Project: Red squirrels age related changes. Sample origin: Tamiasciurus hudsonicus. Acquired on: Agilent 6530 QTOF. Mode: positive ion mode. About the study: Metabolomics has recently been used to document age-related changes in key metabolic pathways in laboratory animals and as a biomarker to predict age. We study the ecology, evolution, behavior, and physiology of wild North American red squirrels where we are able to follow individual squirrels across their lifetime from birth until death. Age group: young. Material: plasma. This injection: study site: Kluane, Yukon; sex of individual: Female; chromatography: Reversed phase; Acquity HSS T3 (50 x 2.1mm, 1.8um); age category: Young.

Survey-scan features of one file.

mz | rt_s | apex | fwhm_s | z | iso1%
386.763 | 1485 | 3.7e3 | 4 | 2 | 55
823.586 | 1485 | 3.2e3 | 11 | - | -
813.598 | 1485 | 9.3e3 | 5 | - | -
829.584 | 1485 | 3.1e3 | 7 | - | -
751.546 | 1485 | 2.9e3 | 6 | - | -
605.279 | 1486 | 5.4e3 | 6 | 1 | 44
530.361 | 1486 | 3.3e3 | 4 | 1 | 32
643.292 | 1486 | 3.0e3 | 5 | 1 | 53
823.065 | 1486 | 2.8e3 | 3 | - | -
830.066 | 1486 | 2.3e3 | 10 | - | -
424.777 | 1486 | 1.3e4 | 8 | 2 | 57
808.044 | 1486 | 3.0e3 | 4 | - | -
821.052 | 1486 | 2.4e3 | 7 | - | -
492.346 | 1487 | 7.6e3 | 4 | 1 | 30
337.167 | 1487 | 6.1e3 | 5 | 1 | 21
414.756 | 1487 | 3.9e3 | 5 | 2 | 58
814.059 | 1487 | 3.5e3 | 10 | - | -
427.267 | 1487 | 2.4e3 | 5 | 2 | 78
800.563 | 1487 | 7.4e3 | 5 | 2 | 70
700.529 | 1487 | 5.2e3 | 4 | 1 | 54
820.061 | 1487 | 4.6e3 | 7 | - | -
874.520 | 1487 | 2.5e3 | 3 | - | -
821.567 | 1487 | 2.4e3 | 2 | - | -
798.057 | 1488 | 7.4e3 | 5 | - | -
730.541 | 1488 | 4.0e3 | 5 | - | -
433.767 | 1488 | 3.7e3 | 8 | 2 | 45
826.054 | 1488 | 3.5e3 | 10 | 1 | 65
817.064 | 1489 | 5.5e3 | 8 | 1 | 37
413.760 | 1489 | 2.9e3 | 7 | - | -
420.757 | 1489 | 1.1e4 | 5 | 2 | 54
803.555 | 1490 | 1.1e4 | 4 | 2 | 96
506.361 | 1490 | 5.3e3 | 5 | 1 | 39
813.045 | 1490 | 5.1e3 | 4 | - | -
619.294 | 1490 | 5.1e3 | 5 | 1 | 48
799.057 | 1490 | 2.8e3 | 6 | - | -
422.259 | 1490 | 2.6e3 | 5 | 2 | 53
742.546 | 1490 | 1.0e4 | 4 | 1 | 50
403.774 | 1490 | 5.4e3 | 4 | 2 | 54
796.062 | 1490 | 3.9e3 | 4 | - | -
335.154 | 1490 | 2.7e3 | 6 | - | -
886.517 | 1490 | 2.5e3 | 8 | - | -
805.059 | 1491 | 4.9e3 | 6 | 2 | 87
822.599 | 1491 | 7.3e3 | 4 | 1 | 52
792.057 | 1491 | 6.7e3 | 4 | 1 | 50
795.063 | 1491 | 4.8e3 | 3 | - | -
800.558 | 1491 | 4.2e3 | 2 | - | -
750.544 | 1492 | 1.1e4 | 4 | 1 | 50
844.563 | 1492 | 3.5e3 | 3 | 1 | 49
401.269 | 1494 | 2.4e3 | 10 | - | -
788.546 | 1495 | 9.9e3 | 5 | 2 | 90
788.045 | 1495 | 2.9e3 | 8 | - | -
782.049 | 1495 | 2.3e3 | 6 | - | -
702.544 | 1495 | 7.9e3 | 5 | 1 | 57
771.569 | 1495 | 7.1e3 | 5 | 2 | 82
407.756 | 1495 | 5.4e3 | 8 | 2 | 46
421.268 | 1495 | 5.3e3 | 7 | 2 | 70
777.632 | 1495 | 2.6e3 | 4 | - | -
339.183 | 1496 | 1.0e4 | 7 | 1 | 24
781.055 | 1496 | 6.3e3 | 5 | 1 | 38
718.540 | 1496 | 4.3e3 | 5 | 1 | 46
391.776 | 1496 | 4.3e3 | 9 | 2 | 62
401.763 | 1496 | 2.3e3 | 4 | - | -
780.881 | 1496 | 2.3e3 | 5 | - | -
813.587 | 1496 | 3.6e3 | 8 | - | -
801.571 | 1496 | 3.3e3 | 3 | - | -
862.515 | 1496 | 3.2e3 | 6 | 1 | 60
724.530 | 1496 | 2.4e3 | 5 | - | -
758.578 | 1497 | 8.2e3 | 8 | 1 | 57
726.544 | 1497 | 8.1e3 | 9 | 1 | 49
591.264 | 1497 | 7.2e3 | 8 | 1 | 44
802.570 | 1497 | 5.3e3 | 5 | 1 | 59
844.546 | 1497 | 4.1e3 | 5 | - | -
901.515 | 1497 | 2.6e3 | 7 | 1 | 70
776.561 | 1497 | 2.4e3 | 6 | - | -
142.990 | 1497 | 4.0e3 | 8 | - | -
850.555 | 1497 | 2.7e3 | 8 | 1 | 75
808.066 | 1497 | 2.4e3 | 11 | - | -
733.621 | 1498 | 1.4e4 | 4 | 1 | 50
99.969 | 1498 | 1.1e4 | 8 | - | -
127.958 | 1498 | 6.9e3 | 8 | - | -
755.602 | 1498 | 3.6e3 | 5 | - | -
627.535 | 1498 | 2.5e3 | 7 | 1 | 48
840.551 | 1498 | 2.4e3 | 5 | - | -
806.060 | 1498 | 2.3e3 | 5 | - | -
141.959 | 1498 | 1.0e4 | 8 | - | -
817.062 | 1498 | 6.8e3 | 4 | - | -
738.543 | 1498 | 5.7e3 | 4 | 1 | 46
820.074 | 1498 | 4.4e3 | 3 | - | -
826.055 | 1498 | 3.1e3 | 8 | - | -
669.558 | 1498 | 3.0e3 | 6 | 1 | 56
98.962 | 1498 | 2.5e3 | 7 | - | -
416.780 | 1499 | 1.0e4 | 4 | 2 | 51
425.768 | 1499 | 6.1e3 | 4 | 2 | 53
167.010 | 1499 | 3.9e3 | 8 | - | -
825.564 | 1499 | 3.3e3 | 4 | - | -
126.986 | 1499 | 3.2e3 | 7 | - | -
426.768 | 1499 | 3.0e3 | 5 | 2 | 59
797.066 | 1499 | 2.7e3 | 7 | - | -
145.954 | 1499 | 1.4e4 | 8 | - | -
140.995 | 1499 | 9.5e3 | 8 | - | -
756.590 | 1499 | 6.2e3 | 6 | - | -
748.584 | 1499 | 5.6e3 | 5 | 1 | 48
619.294 | 1499 | 5.6e3 | 8 | 1 | 42
173.961 | 1499 | 5.5e3 | 8 | - | -
116.986 | 1499 | 4.5e3 | 8 | - | -
834.073 | 1499 | 4.2e3 | 5 | - | -
853.567 | 1499 | 4.1e3 | 3 | 2 | 104
757.603 | 1499 | 4.0e3 | 5 | - | -
844.563 | 1499 | 3.4e3 | 2 | - | -
842.561 | 1499 | 2.9e3 | 5 | 2 | 73
603.300 | 1499 | 2.5e3 | 6 | 1 | 48
809.066 | 1499 | 2.4e3 | 4 | - | -
837.077 | 1499 | 2.3e3 | 3 | - | -
182.970 | 1500 | 4.2e3 | 9 | - | -
445.765 | 1500 | 3.1e3 | 4 | - | -
862.546 | 1500 | 2.8e3 | 4 | 2 | 63
909.543 | 1500 | 2.7e3 | 7 | 1 | 62
778.567 | 1500 | 2.6e3 | 3 | - | -
385.166 | 1500 | 2.4e3 | 5 | - | -
159.983 | 1500 | 3.9e3 | 8 | - | -
174.958 | 1500 | 3.3e3 | 7 | - | -
138.971 | 1500 | 2.4e3 | 8 | - | -
776.579 | 1500 | 2.3e3 | 5 | 1 | 46
767.598 | 1501 | 8.7e3 | 4 | - | -
752.558 | 1501 | 8.1e3 | 5 | 1 | 50
814.550 | 1501 | 7.3e3 | 2 | - | -
101.965 | 1501 | 4.4e3 | 7 | - | -
732.591 | 1501 | 3.9e3 | 5 | - | -
418.776 | 1501 | 3.1e3 | 6 | 2 | 54
392.285 | 1501 | 2.3e3 | 5 | 2 | 70
796.064 | 1501 | 2.3e3 | 3 | - | -
820.583 | 1501 | 1.3e4 | 7 | 1 | 65
413.775 | 1501 | 5.3e3 | 4 | - | -
404.781 | 1501 | 5.1e3 | 3 | - | -
801.590 | 1501 | 3.4e3 | 5 | - | -
810.075 | 1501 | 3.1e3 | 6 | - | -
414.771 | 1501 | 2.6e3 | 3 | - | -
824.583 | 1501 | 2.4e3 | 8 | - | -
414.271 | 1501 | 2.4e3 | 3 | - | -
841.567 | 1501 | 2.4e3 | 6 | - | -
504.346 | 1502 | 8.1e3 | 3 | 1 | 35
805.577 | 1502 | 5.6e3 | 4 | 2 | 88
821.077 | 1502 | 4.6e3 | 4 | 1 | 60
617.281 | 1502 | 3.5e3 | 4 | 1 | 47
790.594 | 1502 | 2.8e3 | 5 | - | -
807.067 | 1502 | 2.6e3 | 3 | - | -
714.543 | 1502 | 2.5e3 | 7 | 1 | 39
818.070 | 1502 | 8.5e3 | 4 | 1 | 44
826.561 | 1502 | 4.7e3 | 8 | 2 | 94
433.763 | 1502 | 4.5e3 | 4 | - | -
434.270 | 1502 | 3.5e3 | 3 | - | -
506.360 | 1503 | 7.8e3 | 8 | 1 | 34
361.168 | 1503 | 4.0e3 | 4 | - | -
728.560 | 1503 | 3.7e3 | 5 | 1 | 53
829.571 | 1503 | 9.5e3 | 5 | 2 | 104
839.059 | 1504 | 4.5e3 | 5 | 2 | 93
768.556 | 1506 | 1.4e4 | 4 | 1 | 48
785.046 | 1512 | 3.1e3 | 4 | 1 | 39
726.544 | 1513 | 1.3e4 | 4 | 1 | 45
815.062 | 1513 | 7.7e3 | 7 | 2 | 81
766.538 | 1513 | 7.3e3 | 4 | 1 | 49
748.539 | 1513 | 2.8e3 | 5 | - | -
798.083 | 1513 | 2.6e3 | 9 | 1 | 52
782.598 | 1513 | 1.1e4 | 6 | 1 | 55
817.572 | 1513 | 4.3e3 | 3 | 2 | 98
421.764 | 1514 | 6.6e3 | 9 | 2 | 50
420.764 | 1514 | 5.1e3 | 8 | 2 | 57
424.778 | 1514 | 4.8e3 | 9 | 2 | 56
434.275 | 1514 | 4.3e3 | 10 | - | -
422.763 | 1514 | 3.8e3 | 8 | 2 | 48
814.056 | 1514 | 2.6e3 | 4 | - | -
506.361 | 1514 | 1.4e4 | 8 | 1 | 35
720.591 | 1514 | 1.2e4 | 5 | 1 | 47
337.168 | 1514 | 7.6e3 | 10 | - | -
816.566 | 1514 | 3.3e3 | 5 | - | -
804.577 | 1514 | 3.3e3 | 13 | - | -
840.616 | 1514 | 2.9e3 | 4 | - | -
840.070 | 1514 | 2.7e3 | 9 | - | -
826.574 | 1514 | 2.6e3 | 8 | 2 | 112
437.786 | 1515 | 5.0e3 | 4 | 2 | 57
830.580 | 1515 | 4.1e3 | 7 | 2 | 97
742.571 | 1515 | 3.8e3 | 5 | 1 | 41
831.596 | 1515 | 3.6e3 | 4 | - | -
834.085 | 1515 | 3.3e3 | 7 | - | -
835.077 | 1515 | 2.6e3 | 6 | - | -
766.552 | 1515 | 4.9e3 | 7 | - | -
740.558 | 1515 | 3.7e3 | 5 | 1 | 47
829.570 | 1515 | 2.3e3 | 11 | - | -
870.555 | 1516 | 3.7e3 | 11 | 1 | 50
807.576 | 1516 | 3.3e3 | 10 | - | -
888.534 | 1516 | 3.3e3 | 13 | 1 | 57
799.581 | 1516 | 6.2e3 | 6 | - | -
827.571 | 1516 | 4.1e3 | 10 | 2 | 85
800.073 | 1516 | 4.0e3 | 5 | - | -
339.171 | 1517 | 4.2e3 | 8 | - | -
821.591 | 1517 | 7.0e3 | 10 | 2 | 82
819.079 | 1517 | 5.5e3 | 7 | 1 | 43
803.080 | 1517 | 3.6e3 | 6 | 2 | 73
492.346 | 1517 | 2.8e3 | 6 | 1 | 39
406.777 | 1518 | 9.4e3 | 5 | 2 | 46
780.582 | 1518 | 8.4e3 | 8 | 1 | 53
802.602 | 1518 | 4.7e3 | 8 | - | -
532.376 | 1518 | 3.1e3 | 6 | 1 | 35
816.073 | 1518 | 2.7e3 | 5 | - | -
823.085 | 1518 | 2.4e3 | 8 | 1 | 51
716.559 | 1519 | 5.9e3 | 5 | 1 | 50
429.370 | 1519 | 3.3e3 | 6 | 1 | 33
876.563 | 1519 | 3.0e3 | 10 | 1 | 61
738.544 | 1519 | 2.8e3 | 5 | 1 | 45
605.296 | 1519 | 2.7e3 | 4 | - | -
860.579 | 1519 | 2.5e3 | 7 | - | -
414.769 | 1519 | 2.4e3 | 10 | 2 | 59
398.781 | 1519 | 2.4e3 | 5 | 2 | 47
785.602 | 1519 | 3.3e3 | 4 | - | -
645.310 | 1519 | 2.7e3 | 7 | 1 | 49
801.069 | 1519 | 2.3e3 | 12 | 1 | 70
144.970 | 1519 | 2.3e3 | 3 | - | -
795.593 | 1520 | 3.9e3 | 13 | - | -
866.545 | 1520 | 3.1e3 | 9 | 1 | 70
798.065 | 1520 | 2.6e3 | 8 | - | -
404.780 | 1520 | 4.5e3 | 6 | 2 | 61
605.309 | 1520 | 3.8e3 | 4 | 1 | 44
627.535 | 1520 | 2.8e3 | 30 | - | -
927.530 | 1520 | 2.6e3 | 13 | 1 | 81
840.583 | 1521 | 7.7e3 | 13 | - | -
909.544 | 1521 | 3.8e3 | 10 | 1 | 61
155.003 | 1521 | 3.5e3 | 10 | - | -
669.558 | 1521 | 8.0e3 | 5 | 1 | 56
933.720 | 1521 | 5.8e3 | 4 | 1 | 68
671.573 | 1521 | 5.0e3 | 6 | 1 | 49
907.772 | 1521 | 3.3e3 | 4 | 1 | 68
877.724 | 1521 | 3.1e3 | 5 | 1 | 56
176.953 | 1521 | 3.1e3 | 9 | - | -
909.720 | 1521 | 2.8e3 | 5 | 1 | 51
846.597 | 1522 | 1.0e4 | 5 | 1 | 53
799.558 | 1522 | 7.2e3 | 3 | - | -
383.757 | 1522 | 6.5e3 | 4 | 2 | 46
785.591 | 1522 | 3.8e3 | 5 | - | -
407.761 | 1522 | 2.8e3 | 4 | - | -
603.301 | 1522 | 2.4e3 | 7 | 1 | 51
892.554 | 1523 | 2.7e3 | 22 | - | -
827.588 | 1523 | 2.5e3 | 8 | - | -
392.779 | 1523 | 5.9e3 | 4 | 2 | 57
902.579 | 1524 | 2.8e3 | 13 | - | -
401.767 | 1524 | 2.8e3 | 5 | 2 | 66
799.081 | 1524 | 3.0e3 | 5 | 1 | 44
808.096 | 1525 | 3.4e3 | 6 | - | -
815.076 | 1525 | 2.5e3 | 5 | - | -
811.075 | 1525 | 2.3e3 | 7 | - | -
427.782 | 1525 | 2.3e3 | 13 | 2 | 53
399.296 | 1525 | 8.8e3 | 7 | 2 | 54
428.793 | 1525 | 3.1e3 | 4 | - | -
831.586 | 1526 | 1.2e4 | 8 | 2 | 103
805.097 | 1526 | 5.9e3 | 5 | 2 | 99
833.085 | 1526 | 3.8e3 | 7 | - | -
842.074 | 1526 | 3.2e3 | 8 | 1 | 48
802.618 | 1526 | 6.0e3 | 4 | - | -
363.182 | 1526 | 5.8e3 | 10 | 1 | 27
841.077 | 1526 | 5.0e3 | 10 | 2 | 90
435.771 | 1526 | 3.7e3 | 9 | 2 | 50
434.772 | 1527 | 6.9e3 | 9 | 2 | 53
433.771 | 1527 | 3.8e3 | 10 | - | -
844.090 | 1527 | 2.4e3 | 6 | - | -
858.598 | 1527 | 1.5e4 | 6 | 1 | 55
447.283 | 1527 | 3.9e3 | 9 | 2 | 63
437.783 | 1528 | 3.5e3 | 5 | 2 | 50
704.557 | 1528 | 3.1e3 | 8 | - | -
826.087 | 1528 | 3.0e3 | 10 | - | -
816.595 | 1528 | 1.2e4 | 6 | 1 | 46
839.617 | 1529 | 3.8e3 | 3 | - | -
896.568 | 1529 | 3.4e3 | 11 | - | -
914.544 | 1529 | 2.9e3 | 18 | - | -
953.544 | 1530 | 3.3e3 | 14 | 1 | 75
811.061 | 1530 | 2.8e3 | 9 | 1 | 49
395.756 | 1530 | 7.6e3 | 6 | 2 | 46
639.495 | 1530 | 5.0e3 | 6 | 1 | 46
802.060 | 1530 | 4.8e3 | 5 | 1 | 31
777.555 | 1530 | 2.5e3 | 5 | - | -
806.579 | 1531 | 3.6e3 | 15 | 2 | 58
431.784 | 1531 | 2.9e3 | 6 | 2 | 59
815.063 | 1531 | 2.3e3 | 3 | - | -
846.597 | 1532 | 1.5e4 | 6 | 1 | 55
663.454 | 1532 | 1.5e4 | 5 | 1 | 47
736.544 | 1532 | 7.0e3 | 5 | 1 | 56
400.776 | 1532 | 5.1e3 | 5 | 2 | 54
708.512 | 1532 | 4.3e3 | 5 | 1 | 53
842.602 | 1533 | 8.5e3 | 6 | 1 | 59
792.585 | 1534 | 1.1e4 | 6 | 1 | 55
408.765 | 1534 | 3.5e3 | 5 | 2 | 60
803.610 | 1535 | 5.5e3 | 7 | - | -
862.623 | 1535 | 3.3e3 | 8 | - | -
158.999 | 1535 | 2.3e3 | 30 | - | -
419.785 | 1535 | 1.1e4 | 6 | 1 | 19
383.756 | 1535 | 9.0e3 | 6 | 2 | 46
758.577 | 1535 | 5.3e3 | 14 | - | -
520.375 | 1535 | 2.9e3 | 7 | 1 | 37
188.978 | 1535 | 2.6e3 | 17 | - | -
258.606 | 1535 | 2.6e3 | 5 | - | -
783.570 | 1536 | 3.4e3 | 7 | 2 | 60
129.978 | 1536 | 2.4e3 | 15 | - | -
633.310 | 1536 | 5.7e3 | 5 | 1 | 43
941.545 | 1536 | 2.5e3 | 6 | 1 | 76
420.287 | 1537 | 5.4e3 | 6 | 2 | 37
828.585 | 1537 | 2.6e3 | 17 | 2 | 81
835.076 | 1537 | 2.3e3 | 4 | - | -
369.352 | 1537 | 8.5e3 | 10 | 1 | 32
685.551 | 1537 | 4.7e3 | 6 | 1 | 47
731.572 | 1537 | 3.8e3 | 6 | - | -
880.563 | 1537 | 3.3e3 | 7 | 1 | 62
113.976 | 1537 | 3.3e3 | 26 | - | -
135.926 | 1537 | 2.3e3 | 9 | - | -
935.729 | 1538 | 1.4e4 | 7 | 1 | 64
933.718 | 1538 | 9.4e3 | 8 | 1 | 65
669.558 | 1538 | 9.1e3 | 7 | 1 | 49
174.958 | 1538 | 5.8e3 | 12 | - | -
877.722 | 1538 | 4.5e3 | 7 | 1 | 61
840.634 | 1538 | 4.2e3 | 18 | - | -
861.612 | 1538 | 3.8e3 | 11 | - | -
844.610 | 1538 | 3.5e3 | 7 | 1 | 66
907.769 | 1538 | 3.1e3 | 7 | 1 | 74
695.574 | 1538 | 2.8e3 | 7 | 1 | 60
147.953 | 1538 | 2.7e3 | 17 | - | -
892.545 | 1538 | 2.6e3 | 7 | 1 | 59
928.747 | 1538 | 2.6e3 | 8 | 1 | 70
927.739 | 1538 | 2.6e3 | 8 | - | -
913.688 | 1538 | 2.5e3 | 8 | - | -
893.715 | 1538 | 2.3e3 | 7 | 1 | 69
671.573 | 1538 | 6.4e3 | 8 | 1 | 42
182.971 | 1538 | 5.7e3 | 24 | - | -
176.953 | 1538 | 3.6e3 | 11 | - | -
133.930 | 1538 | 3.1e3 | 11 | - | -
901.725 | 1538 | 3.0e3 | 7 | 1 | 87
885.558 | 1538 | 2.7e3 | 12 | - | -
603.535 | 1538 | 2.3e3 | 13 | 1 | 38
426.776 | 1539 | 8.1e3 | 4 | 2 | 43
605.314 | 1539 | 7.9e3 | 5 | 1 | 45
214.987 | 1539 | 2.8e3 | 29 | - | -
937.548 | 1539 | 2.8e3 | 4 | 1 | 82
886.566 | 1539 | 2.8e3 | 6 | - | -
759.612 | 1539 | 2.7e3 | 4 | - | -
417.788 | 1540 | 1.4e4 | 5 | 2 | 53
427.774 | 1540 | 3.7e3 | 5 | 2 | 51
816.088 | 1540 | 2.7e3 | 5 | - | -
870.554 | 1540 | 2.3e3 | 6 | 1 | 47
815.096 | 1540 | 3.5e3 | 4 | 2 | 129
868.558 | 1540 | 2.7e3 | 5 | - | -
396.764 | 1541 | 8.5e3 | 4 | 2 | 42
785.650 | 1541 | 1.4e4 | 5 | - | -
397.263 | 1541 | 3.9e3 | 6 | 2 | 32
890.542 | 1541 | 2.8e3 | 18 | 1 | 57
821.074 | 1541 | 2.7e3 | 9 | 1 | 62
820.075 | 1541 | 2.5e3 | 10 | - | -
791.064 | 1542 | 6.3e3 | 4 | - | -
803.598 | 1542 | 2.4e3 | 10 | - | -
421.772 | 1542 | 3.8e3 | 9 | 2 | 64
872.568 | 1542 | 3.3e3 | 16 | 1 | 51
507.363 | 1543 | 4.4e3 | 10 | - | -
807.589 | 1543 | 1.5e4 | 5 | 2 | 97
816.574 | 1543 | 5.9e3 | 6 | 2 | 89
792.615 | 1543 | 5.1e3 | 6 | - | -
415.281 | 1543 | 4.0e3 | 10 | - | -
799.594 | 1544 | 9.4e3 | 5 | 2 | 97
803.094 | 1544 | 2.9e3 | 11 | - | -
801.085 | 1544 | 2.5e3 | 8 | - | -
506.361 | 1544 | 1.4e4 | 10 | - | -
809.084 | 1544 | 5.8e3 | 7 | 1 | 44
435.284 | 1544 | 4.2e3 | 11 | 2 | 64
405.788 | 1545 | 9.5e3 | 9 | 2 | 57
339.182 | 1545 | 7.1e3 | 9 | 1 | 22
746.569 | 1545 | 1.3e4 | 6 | 1 | 49
415.777 | 1545 | 3.4e3 | 9 | 2 | 54
839.634 | 1546 | 1.2e4 | 8 | - | -
414.782 | 1546 | 9.5e3 | 10 | - | -
779.065 | 1546 | 6.7e3 | 5 | 1 | 31
770.577 | 1546 | 2.8e3 | 7 | 1 | 49
788.054 | 1547 | 2.6e3 | 5 | - | -
384.765 | 1547 | 1.2e4 | 5 | 2 | 47
768.550 | 1547 | 4.9e3 | 7 | 1 | 50
393.751 | 1547 | 2.5e3 | 5 | 2 | 45
929.544 | 1548 | 3.5e3 | 17 | 1 | 73
819.101 | 1548 | 2.3e3 | 5 | 1 | 77
827.634 | 1549 | 2.9e3 | 4 | - | -
434.296 | 1549 | 2.6e3 | 6 | 2 | 52
786.607 | 1550 | 1.5e4 | 41 | 1 | 55
761.648 | 1550 | 8.1e3 | 6 | 1 | 54
425.311 | 1550 | 7.1e3 | 5 | 2 | 53
822.632 | 1550 | 1.2e4 | 7 | 1 | 54
844.617 | 1551 | 5.9e3 | 6 | 1 | 56
784.607 | 1551 | 3.9e3 | 8 | - | -
906.584 | 1551 | 2.9e3 | 7 | - | -
505.423 | 1551 | 2.7e3 | 5 | - | -
933.727 | 1551 | 6.2e3 | 9 | 1 | 72
868.559 | 1551 | 5.0e3 | 9 | 1 | 56
783.621 | 1551 | 4.3e3 | 4 | - | -
878.581 | 1551 | 2.7e3 | 10 | 1 | 73
158.998 | 1551 | 2.6e3 | 5 | - | -
847.628 | 1551 | 2.3e3 | 4 | - | -
802.587 | 1552 | 7.4e3 | 4 | 1 | 58
780.588 | 1552 | 1.5e4 | 6 | 1 | 54
777.587 | 1552 | 2.6e3 | 4 | - | -
